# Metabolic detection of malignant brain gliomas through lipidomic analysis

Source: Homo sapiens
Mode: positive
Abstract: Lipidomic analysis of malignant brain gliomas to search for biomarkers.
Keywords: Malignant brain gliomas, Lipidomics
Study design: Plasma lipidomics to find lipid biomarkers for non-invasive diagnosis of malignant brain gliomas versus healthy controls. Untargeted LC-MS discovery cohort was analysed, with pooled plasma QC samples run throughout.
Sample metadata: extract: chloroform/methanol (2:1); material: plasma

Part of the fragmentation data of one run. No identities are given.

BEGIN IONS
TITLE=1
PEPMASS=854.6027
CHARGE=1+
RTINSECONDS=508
854.6047 15
185.0774 3
184.0735 100
125.0001 10
86.0971 19
60.0816 4
END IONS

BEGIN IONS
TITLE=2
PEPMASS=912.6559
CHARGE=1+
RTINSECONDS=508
855.6079 8
854.6039 24
185.0771 3
184.0734 100
125.0001 9
86.0971 16
END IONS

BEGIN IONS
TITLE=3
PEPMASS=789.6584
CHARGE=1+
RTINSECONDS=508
732.6096 3
731.6064 10
185.0773 3
184.0734 100
125.0001 8
86.0971 15
60.0816 2
59.0613 2
END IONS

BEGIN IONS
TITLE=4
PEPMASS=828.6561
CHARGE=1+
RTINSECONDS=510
771.6096 5
770.6071 15
185.0767 3
184.0734 100
125.0000 7
86.0971 17
60.0815 2
END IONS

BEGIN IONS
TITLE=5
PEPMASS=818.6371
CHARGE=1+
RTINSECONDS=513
761.5891 5
760.5856 19
185.0773 3
184.0735 100
125.0001 8
86.0971 17
60.0816 3
END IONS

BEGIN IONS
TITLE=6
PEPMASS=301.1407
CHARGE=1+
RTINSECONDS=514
301.1422 100
277.1312 3
106.0658 13
102.0918 3
89.0598 3
END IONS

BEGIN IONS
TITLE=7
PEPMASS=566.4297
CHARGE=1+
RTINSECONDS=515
566.4309 100
522.9402 2
509.4779 2
508.4743 17
280.2635 40
262.2537 2
149.0676 2
115.9143 2
101.1047 2
95.0860 2
95.0500 3
59.0610 2
END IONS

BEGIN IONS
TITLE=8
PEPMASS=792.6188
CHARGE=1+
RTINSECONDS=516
735.5724 5
734.5691 21
185.0771 3
184.0735 100
125.0001 8
86.0971 15
60.0816 3
END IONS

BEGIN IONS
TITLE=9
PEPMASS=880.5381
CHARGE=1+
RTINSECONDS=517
782.5745 4
185.0779 3
184.0734 100
146.9818 3
125.0001 10
86.0971 21
END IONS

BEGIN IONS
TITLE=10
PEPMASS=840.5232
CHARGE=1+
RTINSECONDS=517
840.5216 15
783.5728 7
782.5679 22
723.4926 3
600.5067 3
599.5012 11
577.5239 3
184.0734 100
146.9819 47
125.0002 11
109.1015 2
95.0861 3
86.0970 29
60.0815 3
END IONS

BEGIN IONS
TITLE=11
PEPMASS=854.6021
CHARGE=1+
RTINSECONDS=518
854.6024 12
185.0768 3
184.0732 100
125.0000 9
86.0970 19
60.0816 4
END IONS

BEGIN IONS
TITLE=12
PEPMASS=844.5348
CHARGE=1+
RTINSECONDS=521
844.5330 11
786.6024 7
185.0772 4
184.0735 100
146.9825 4
125.0002 10
104.1077 2
86.0971 28
END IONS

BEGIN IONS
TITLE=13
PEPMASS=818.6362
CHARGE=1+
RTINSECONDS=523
761.5884 4
760.5847 14
185.0771 3
184.0734 100
125.0001 9
86.0971 13
60.0816 3
END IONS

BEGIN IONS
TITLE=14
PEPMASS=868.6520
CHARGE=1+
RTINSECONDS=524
811.6039 6
810.6008 17
185.0771 3
184.0734 100
125.0001 10
86.0971 18
END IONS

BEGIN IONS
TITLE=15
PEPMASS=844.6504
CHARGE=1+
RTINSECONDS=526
787.6078 4
786.6006 13
185.0775 4
184.0735 100
125.0001 9
86.0971 18
60.0817 3
END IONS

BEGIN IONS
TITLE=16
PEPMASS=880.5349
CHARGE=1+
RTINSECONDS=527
185.0769 6
184.0735 100
125.0002 10
86.0971 20
END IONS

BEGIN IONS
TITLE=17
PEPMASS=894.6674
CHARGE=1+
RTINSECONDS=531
837.6226 5
836.6152 14
185.0769 4
184.0734 100
125.0001 10
86.0971 18
END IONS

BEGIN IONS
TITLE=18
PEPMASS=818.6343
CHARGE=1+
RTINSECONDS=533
761.5892 4
760.5866 14
185.0771 4
184.0735 100
125.0000 8
86.0971 14
60.0816 3
END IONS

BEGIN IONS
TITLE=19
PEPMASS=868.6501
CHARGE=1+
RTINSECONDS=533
811.6034 9
810.6006 20
185.0771 3
184.0734 100
125.0000 7
86.0971 15
END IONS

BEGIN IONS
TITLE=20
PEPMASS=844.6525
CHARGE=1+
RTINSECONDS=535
787.6039 6
786.6000 16
185.0770 3
184.0734 100
125.0000 8
86.0970 16
60.0816 3
END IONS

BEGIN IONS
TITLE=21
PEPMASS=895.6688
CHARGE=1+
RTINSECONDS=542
895.6641 7
185.0774 3
184.0735 100
146.9823 4
125.0000 12
91.9358 5
86.0970 21
END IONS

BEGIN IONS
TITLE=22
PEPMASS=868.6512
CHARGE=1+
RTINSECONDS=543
811.6012 3
810.5939 12
809.5831 4
808.5769 3
625.5136 2
185.0773 4
184.0734 100
146.9818 9
125.0001 9
86.0971 19
END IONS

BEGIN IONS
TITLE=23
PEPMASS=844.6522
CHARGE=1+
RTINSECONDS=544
787.6033 7
786.6003 23
185.0769 3
184.0734 100
125.0000 7
86.0971 13
60.0816 3
END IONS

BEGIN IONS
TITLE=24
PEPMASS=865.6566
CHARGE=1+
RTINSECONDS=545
865.6569 4
808.5826 4
625.5125 2
185.0769 4
184.0734 100
146.9819 6
125.0000 10
86.0971 18
60.0816 3
END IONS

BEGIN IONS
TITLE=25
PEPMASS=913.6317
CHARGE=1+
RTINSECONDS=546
913.6333 14
730.5686 3
694.5866 4
185.0769 4
184.0734 100
125.0001 8
104.1076 3
91.9297 2
86.0971 15
END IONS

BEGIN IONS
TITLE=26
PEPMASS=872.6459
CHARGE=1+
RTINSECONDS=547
814.6140 2
813.6108 3
808.5822 2
786.5961 3
185.0772 7
184.0734 100
146.9820 3
125.0001 12
104.1075 2
86.0971 24
END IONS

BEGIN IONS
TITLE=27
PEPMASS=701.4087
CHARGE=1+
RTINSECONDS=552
701.4124 100
649.7219 4
624.8906 4
345.8916 4
184.0734 8
149.0249 3
136.8281 4
102.9728 3
59.0612 14
59.0583 3
END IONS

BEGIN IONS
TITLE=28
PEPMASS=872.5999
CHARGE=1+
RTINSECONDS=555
812.5062 4
466.1514 3
198.0887 3
191.0267 3
185.9677 3
184.0734 100
150.0868 3
125.0000 14
99.8815 3
91.9300 5
86.0970 20
END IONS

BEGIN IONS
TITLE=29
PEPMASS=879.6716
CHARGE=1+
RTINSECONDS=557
879.6723 6
185.0770 3
184.0734 100
125.0000 11
86.0971 17
END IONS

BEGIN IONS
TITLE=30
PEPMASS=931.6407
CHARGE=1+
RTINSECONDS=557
931.6542 7
185.0768 3
184.0735 100
125.0001 10
104.1075 3
86.0970 18
END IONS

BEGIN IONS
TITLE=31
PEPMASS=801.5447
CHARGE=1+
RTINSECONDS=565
801.5439 3
219.1735 3
185.0779 3
184.0735 100
125.0000 10
86.0971 20
60.0817 4
59.0611 2
END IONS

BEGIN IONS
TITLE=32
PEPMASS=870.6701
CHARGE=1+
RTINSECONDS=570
813.6189 5
812.6161 19
185.0771 3
184.0735 100
125.0000 9
86.0970 18
END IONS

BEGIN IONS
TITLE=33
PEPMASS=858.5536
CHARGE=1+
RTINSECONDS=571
858.5556 13
185.0773 2
184.0734 100
146.9819 4
125.0000 11
86.0970 21
71.0737 2
60.0816 3
END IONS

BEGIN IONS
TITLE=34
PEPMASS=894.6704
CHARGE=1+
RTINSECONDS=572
837.6211 8
836.6141 18
185.0763 3
184.0734 100
146.9816 2
125.0001 10
86.0971 17
END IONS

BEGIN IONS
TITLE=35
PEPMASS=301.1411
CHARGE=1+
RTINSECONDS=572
301.1416 100
196.7746 2
164.9205 3
106.0657 12
74.0972 2
END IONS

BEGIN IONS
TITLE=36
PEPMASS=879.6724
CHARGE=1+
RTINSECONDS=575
879.6664 4
184.0735 100
146.9819 6
125.0002 10
86.0971 20
END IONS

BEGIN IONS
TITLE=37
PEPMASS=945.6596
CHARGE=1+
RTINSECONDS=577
945.6575 8
185.0773 3
184.0735 100
125.0001 12
86.0971 18
END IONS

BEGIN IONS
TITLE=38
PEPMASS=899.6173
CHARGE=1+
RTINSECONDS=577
899.6190 4
185.0771 4
184.0734 100
125.0001 10
86.0971 15
END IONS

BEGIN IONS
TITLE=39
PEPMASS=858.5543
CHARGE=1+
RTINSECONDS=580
858.5502 12
185.0776 3
184.0734 100
125.0002 12
86.0970 19
60.0816 3
END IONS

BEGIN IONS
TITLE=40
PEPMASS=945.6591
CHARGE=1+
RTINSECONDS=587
945.6581 8
185.0767 3
184.0734 100
125.0000 12
86.0970 16
END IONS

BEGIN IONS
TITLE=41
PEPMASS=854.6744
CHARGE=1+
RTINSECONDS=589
797.6227 6
796.6203 17
185.0776 3
184.0734 100
124.9999 9
86.0970 15
60.0816 4
END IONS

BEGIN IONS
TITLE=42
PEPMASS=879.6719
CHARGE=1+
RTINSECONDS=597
879.6729 6
185.0769 3
184.0734 100
125.0000 11
86.0970 15
END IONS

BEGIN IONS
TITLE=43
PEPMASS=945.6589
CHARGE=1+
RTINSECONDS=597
945.6604 7
185.0768 3
184.0735 100
125.0002 12
86.0971 17
END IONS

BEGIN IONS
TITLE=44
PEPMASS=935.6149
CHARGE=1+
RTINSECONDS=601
935.6140 30
917.6223 4
876.5311 4
731.5662 11
730.5649 36
695.5913 14
694.5905 37
562.1179 2
420.3859 3
206.0550 7
185.0769 9
184.0733 100
146.9826 2
125.0001 13
95.0859 3
86.0969 35
71.0737 2
67.0551 2
END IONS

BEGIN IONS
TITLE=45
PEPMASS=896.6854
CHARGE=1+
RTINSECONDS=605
839.6336 6
838.6317 11
185.0771 2
184.0734 100
125.0003 9
86.0970 21
END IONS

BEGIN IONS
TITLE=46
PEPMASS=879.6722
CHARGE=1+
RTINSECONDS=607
879.6712 5
185.0776 3
184.0734 100
124.9999 10
86.0970 16
END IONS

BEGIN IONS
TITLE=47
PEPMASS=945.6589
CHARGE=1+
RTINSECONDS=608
945.6594 7
185.0775 2
184.0734 100
125.0001 12
104.1075 2
86.0970 18
END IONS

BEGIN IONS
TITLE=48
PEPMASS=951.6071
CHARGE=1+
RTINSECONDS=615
951.6052 6
185.0770 5
184.0734 100
125.0000 11
86.0970 19
END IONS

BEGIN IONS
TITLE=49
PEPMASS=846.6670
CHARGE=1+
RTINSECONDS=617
789.6188 5
788.6161 16
185.0772 2
184.0734 100
125.0000 8
86.0970 16
60.0817 3
END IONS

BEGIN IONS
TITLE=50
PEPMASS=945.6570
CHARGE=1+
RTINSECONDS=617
945.6586 10
264.2677 7
236.2370 4
185.0772 3
184.0735 100
146.9819 4
125.0002 12
86.0970 21
END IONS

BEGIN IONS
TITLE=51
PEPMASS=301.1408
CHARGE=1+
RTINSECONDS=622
301.1417 100
106.0655 17
102.0918 3
102.0300 2
END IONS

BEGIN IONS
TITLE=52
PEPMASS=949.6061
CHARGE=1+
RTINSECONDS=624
949.6057 7
219.1746 4
185.0770 7
184.0734 100
125.0001 11
104.1075 3
86.0971 18
END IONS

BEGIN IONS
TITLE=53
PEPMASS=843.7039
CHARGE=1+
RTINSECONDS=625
786.6581 4
785.6533 11
185.0767 2
184.0734 100
125.0001 8
86.0970 15
60.0816 3
END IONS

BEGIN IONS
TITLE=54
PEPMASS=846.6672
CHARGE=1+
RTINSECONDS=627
789.6188 5
788.6174 17
185.0770 5
184.0735 100
125.0001 9
86.0971 15
60.0816 3
END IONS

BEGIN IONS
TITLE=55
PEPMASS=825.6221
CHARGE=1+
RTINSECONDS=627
825.6264 4
185.0770 4
184.0734 100
125.0001 10
86.0970 18
60.0816 3
END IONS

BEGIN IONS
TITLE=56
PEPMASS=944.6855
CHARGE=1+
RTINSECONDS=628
944.6857 14
808.6374 3
807.6366 3
262.2525 4
185.0773 3
184.0734 100
125.0000 12
104.1078 2
86.0970 19
71.0737 2
END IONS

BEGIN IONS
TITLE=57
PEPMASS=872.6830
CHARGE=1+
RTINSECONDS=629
815.6364 5
814.6312 17
185.0770 5
184.0734 100
125.0000 9
86.0971 16
END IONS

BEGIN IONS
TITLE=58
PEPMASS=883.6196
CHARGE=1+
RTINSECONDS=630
883.6213 5
185.0768 3
184.0733 100
125.0000 11
86.0970 17
END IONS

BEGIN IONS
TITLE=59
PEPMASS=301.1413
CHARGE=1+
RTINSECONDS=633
301.1414 100
106.0654 9
102.0913 2
81.0706 1
59.0610 2
END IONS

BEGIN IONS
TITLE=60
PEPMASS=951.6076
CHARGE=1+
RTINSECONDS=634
951.5974 7
185.0770 7
184.0735 100
125.0001 12
104.1075 2
86.0971 19
71.0737 2
END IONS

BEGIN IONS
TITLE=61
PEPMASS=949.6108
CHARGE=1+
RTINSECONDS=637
949.6052 6
185.0768 3
184.0733 100
125.0000 11
86.0970 17
END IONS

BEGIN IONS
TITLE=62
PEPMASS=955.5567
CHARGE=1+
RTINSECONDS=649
955.5504 4
185.0768 5
184.0733 100
124.9999 11
98.9847 2
86.0970 19
END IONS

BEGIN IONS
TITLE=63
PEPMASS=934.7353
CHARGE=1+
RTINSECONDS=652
877.6860 8
876.6835 19
185.0771 2
184.0734 100
125.0000 10
86.0970 18
END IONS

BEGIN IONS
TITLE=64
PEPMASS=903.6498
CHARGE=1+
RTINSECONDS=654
836.6693 8
835.6656 26
776.5935 5
653.6082 6
652.6005 19
367.3347 3
185.0775 5
184.0735 100
146.9825 6
125.0001 12
95.0864 3
86.0970 26
81.0705 4
71.0736 3
67.0549 3
END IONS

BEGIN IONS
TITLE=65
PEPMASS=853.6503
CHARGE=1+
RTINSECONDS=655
185.0769 3
184.0734 100
125.0001 11
86.0971 18
60.0816 3
END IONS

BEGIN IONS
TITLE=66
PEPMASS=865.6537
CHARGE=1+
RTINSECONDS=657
865.6617 2
848.6533 3
847.6439 9
185.0773 2
184.0734 100
146.9819 3
125.0000 12
104.1075 4
86.0970 23
60.0816 4
END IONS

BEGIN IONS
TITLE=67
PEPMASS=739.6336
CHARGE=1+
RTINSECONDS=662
704.5673 10
703.5629 26
367.3343 3
319.2241 9
95.0861 3
81.0705 2
59.0612 100
END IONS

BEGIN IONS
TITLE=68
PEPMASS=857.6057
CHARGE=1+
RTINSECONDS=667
857.6057 3
185.0770 3
184.0733 100
125.0000 11
86.0970 18
60.0816 3
END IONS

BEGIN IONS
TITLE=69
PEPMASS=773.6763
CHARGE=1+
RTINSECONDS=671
736.5889 3
735.5894 3
370.3549 3
369.3515 9
367.3354 3
367.2443 2
352.2545 5
351.2508 13
184.0729 2
161.1320 2
159.1169 3
147.1168 3
95.0863 3
81.0707 3
59.0612 100
END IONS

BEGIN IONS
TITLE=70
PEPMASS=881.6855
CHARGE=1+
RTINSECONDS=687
881.6915 3
367.3365 3
185.0772 4
184.0733 100
125.0000 10
86.0970 16
END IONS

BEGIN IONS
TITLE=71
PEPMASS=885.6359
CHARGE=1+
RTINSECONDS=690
885.6390 3
185.0770 3
184.0733 100
125.0001 10
88.1127 3
86.0970 17
END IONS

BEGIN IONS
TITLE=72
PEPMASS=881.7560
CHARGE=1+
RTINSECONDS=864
881.7545 100
847.1710 4
580.5303 5
184.0740 7
121.1017 5
109.1016 7
102.1282 7
97.1011 4
95.0862 4
93.0706 4
91.9359 5
88.1128 6
85.1017 7
83.0860 5
81.0707 12
71.0862 5
69.0708 8
67.0551 5
END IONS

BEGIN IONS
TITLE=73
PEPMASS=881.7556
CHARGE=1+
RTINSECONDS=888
881.7548 100
730.5313 4
720.1317 4
579.5364 5
450.3214 4
403.2182 5
184.0738 5
121.1011 4
109.1019 5
102.1284 14
97.1021 4
95.0860 8
83.0864 4
81.0705 7
69.0706 7
END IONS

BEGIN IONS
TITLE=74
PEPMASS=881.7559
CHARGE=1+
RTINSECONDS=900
881.7549 100
439.3879 5
435.4120 5
226.0538 4
212.9709 4
207.2033 5
193.1026 5
184.0742 5
109.1016 7
102.1283 10
95.0860 11
88.1125 7
83.0863 5
81.0705 11
80.9486 5
71.0860 5
69.0706 7
67.0549 10
END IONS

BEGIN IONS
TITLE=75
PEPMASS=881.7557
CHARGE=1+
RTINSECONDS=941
881.7559 100
791.4169 5
599.5039 7
577.5164 7
514.9995 5
455.5378 5
451.5213 5
358.3416 5
331.3425 5
328.9967 5
242.1171 6
184.0742 5
109.1015 5
102.1284 9
95.0862 6
81.0709 4
71.0861 5
67.0552 6
END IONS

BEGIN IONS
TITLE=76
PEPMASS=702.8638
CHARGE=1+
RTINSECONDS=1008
498.9030 5
477.6663 4
430.9145 31
362.9261 33
294.9426 4
226.9516 100
158.9639 73
95.0608 3
95.0018 3
91.9364 4
90.9772 93
END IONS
